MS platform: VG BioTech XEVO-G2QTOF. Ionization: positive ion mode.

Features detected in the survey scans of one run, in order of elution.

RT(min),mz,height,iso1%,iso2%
4.50,233.114,3.1e2,-,-
4.50,163.038,1.6e2,-,-
4.50,186.952,1.6e2,-,-
4.50,459.293,1.5e2,-,-
4.50,469.142,1.2e2,-,-
4.50,451.256,1.2e2,-,-
4.51,381.141,2.7e2,-,-
4.51,451.243,1.8e2,-,-
4.51,109.101,1.4e2,-,-
4.51,154.989,1.2e2,-,-
4.52,110.020,2.5e2,-,-
4.52,389.150,2.0e2,-,-
4.52,186.958,2.0e2,-,-
4.52,713.266,1.6e2,-,-
4.52,712.255,1.6e2,-,-
4.53,418.277,3.7e2,-,-
4.53,787.204,3.5e2,52,-
4.53,558.287,1.8e2,-,-
4.53,611.297,1.5e2,-,-
4.53,595.317,2.5e2,-,-
4.53,578.314,2.4e2,-,-
4.53,226.598,2.1e2,-,-
4.53,411.190,2.0e2,-,-
4.53,469.253,1.9e2,-,-
4.53,740.362,1.3e2,-,-
4.53,102.033,1.2e2,-,-
4.54,739.346,3.9e2,-,-
4.54,365.146,3.7e2,-,-
4.54,569.235,2.7e2,-,-
4.54,374.218,2.5e2,-,-
4.54,215.104,2.0e2,-,-
4.55,713.290,2.3e2,-,-
4.55,569.245,2.2e2,-,-
4.55,109.098,1.9e2,-,-
4.56,233.118,4.0e2,-,-
4.56,755.333,3.3e2,-,-
4.56,811.347,1.9e2,-,-
4.56,163.108,1.4e2,-,-
4.57,339.103,2.3e2,-,-
4.57,471.267,1.5e2,-,-
4.58,159.064,4.3e2,-,-
4.58,130.962,2.2e2,-,-
4.58,810.343,2.1e2,-,-
4.58,141.089,1.6e2,-,-
4.58,381.136,1.5e2,-,-
4.58,142.122,1.3e2,-,-
4.58,143.106,1.3e2,-,-
4.58,438.197,1.2e2,-,-
4.58,287.050,3.1e2,-,-
4.58,607.258,2.2e2,-,-
4.58,185.080,2.0e2,-,-
4.58,611.163,1.9e2,-,-
4.58,153.128,1.9e2,-,-
4.59,443.313,3.8e2,-,-
4.59,565.206,3.2e2,-,-
4.59,193.161,1.7e2,-,-
4.59,191.138,1.4e2,-,-
4.60,606.266,4.6e2,-,-
4.60,125.058,2.2e2,-,-
4.60,128.948,1.9e2,-,-
4.60,186.953,1.6e2,-,-
4.61,547.193,4.8e2,33,-
4.61,611.285,4.2e2,-,-
4.61,585.224,1.4e2,-,-
4.64,423.255,3.9e2,-,-
4.64,169.976,2.4e2,-,-
4.64,237.151,1.3e2,-,-
4.64,467.238,1.2e2,-,-
4.65,243.086,2.8e2,-,-
4.65,777.240,1.6e2,-,-
4.65,568.217,1.5e2,-,-
4.66,594.297,4.5e2,-,-
4.66,425.304,4.5e2,-,-
4.66,576.291,3.6e2,-,-
4.66,947.491,3.0e2,25,-
4.66,573.270,1.7e2,-,-
4.66,443.321,1.6e2,-,-
4.66,397.130,1.5e2,-,-
4.66,130.047,1.3e2,-,-
4.67,407.289,3.1e2,-,-
4.67,785.425,2.6e2,-,-
4.67,605.360,1.8e2,-,-
4.67,441.212,1.8e2,-,-
4.67,577.308,1.5e2,-,-
4.68,253.146,3.6e2,-,-
4.68,413.174,2.0e2,-,-
4.68,409.163,3.2e2,-,-
4.68,327.226,3.0e2,-,-
4.68,459.313,1.9e2,-,-
4.68,623.378,1.5e2,-,-
4.69,534.223,4.2e2,-,-
4.69,451.244,2.8e2,-,-
4.69,389.247,1.5e2,-,-
4.69,458.208,1.5e2,-,-
4.70,169.978,2.4e2,-,-
4.70,442.299,1.6e2,-,-
4.70,568.221,1.5e2,-,-
4.70,143.073,1.5e2,-,-
4.70,595.177,1.2e2,-,-
4.71,435.253,4.1e2,-,-
4.71,327.235,3.7e2,-,-
4.71,408.263,3.5e2,-,-
4.71,534.236,3.5e2,-,-
4.71,423.285,3.3e2,-,-
4.71,436.250,3.2e2,-,-
4.71,185.079,2.9e2,-,-
4.71,239.179,1.8e2,-,-
4.71,410.168,1.5e2,-,-
4.71,147.116,1.4e2,-,-
4.71,167.073,1.2e2,-,-
4.72,351.158,2.8e2,-,-
4.72,339.108,2.7e2,-,-
4.72,125.094,2.5e2,-,-
4.72,345.237,2.1e2,-,-
4.72,754.313,2.1e2,-,-
4.73,754.344,3.2e2,-,-
4.73,585.237,1.4e2,-,-
4.74,133.100,4.6e2,-,-
4.74,130.966,2.3e2,-,-
4.74,721.339,1.6e2,-,-
4.75,455.269,2.6e2,-,-
4.75,593.280,1.6e2,-,-
4.78,123.080,3.1e2,-,-
4.78,454.253,2.0e2,-,-
4.78,443.278,1.9e2,-,-
4.78,601.242,1.7e2,-,-
4.78,427.320,1.7e2,-,-
4.78,139.073,1.4e2,-,-
4.79,590.284,4.5e2,-,-
4.79,422.200,3.4e2,-,-
4.79,377.318,3.0e2,-,-
4.79,425.274,2.8e2,-,-
4.79,591.278,2.0e2,-,-
4.79,365.150,1.4e2,-,-
4.80,459.315,5.1e2,-,-
4.80,151.073,4.0e2,-,-
4.80,329.247,3.9e2,-,-
4.80,265.158,2.1e2,-,-
4.80,123.117,1.7e2,-,-
4.80,547.199,1.6e2,-,-
4.80,611.162,1.4e2,-,-
4.81,460.309,3.3e2,-,-
4.81,737.350,3.3e2,-,-
4.81,141.092,2.8e2,-,-
4.81,313.256,2.6e2,-,-
4.81,572.261,2.4e2,-,-
4.81,575.393,1.9e2,-,-
4.81,109.027,1.8e2,-,-
4.81,285.186,1.7e2,-,-
4.81,572.286,1.6e2,-,-
4.81,171.094,1.5e2,-,-
4.81,583.230,1.5e2,-,-
4.81,395.328,4.4e2,-,-
4.81,551.217,2.5e2,-,-
4.81,413.335,2.4e2,-,-
4.81,187.058,2.3e2,-,-
4.81,424.296,1.9e2,-,-
4.82,255.208,3.7e2,-,-
4.82,570.253,3.2e2,-,-
4.82,591.390,1.4e2,-,-
4.82,154.988,1.3e2,-,-
4.83,495.168,2.6e2,-,-
4.83,987.472,2.6e2,-,-
4.83,207.137,1.6e2,-,-
4.83,197.117,1.6e2,-,-
4.83,397.347,1.3e2,-,-
4.84,625.300,4.2e2,-,-
4.84,405.285,3.8e2,-,-
4.84,299.163,3.0e2,-,-
4.84,133.103,2.4e2,-,-
4.84,423.248,1.5e2,-,-
4.84,141.088,1.3e2,-,-
4.84,406.294,1.3e2,-,-
4.84,626.285,1.2e2,-,-
4.85,739.349,2.7e2,-,-
4.85,740.341,1.8e2,-,-
4.85,457.291,1.8e2,-,-
4.85,171.994,1.6e2,-,-
4.85,568.230,1.4e2,-,-
4.85,142.122,1.2e2,-,-
4.85,553.239,1.2e2,-,-
4.86,207.157,3.5e2,-,-
4.86,458.218,2.7e2,-,-
4.86,153.127,2.5e2,-,-
4.86,192.148,2.4e2,-,-
4.86,309.218,2.4e2,-,-
4.86,169.976,2.3e2,-,-
4.86,499.180,2.0e2,-,-
4.86,610.281,1.9e2,-,-
4.86,439.277,1.8e2,-,-
4.86,621.358,1.7e2,-,-
4.86,440.184,1.6e2,-,-
4.86,299.228,1.5e2,-,-
4.87,441.217,4.3e2,-,-
4.87,249.090,2.5e2,-,-
4.87,621.372,1.8e2,-,-
4.87,604.365,1.5e2,-,-
4.87,535.238,1.4e2,-,-
4.89,109.101,4.4e2,-,-
4.89,505.291,2.3e2,-,-
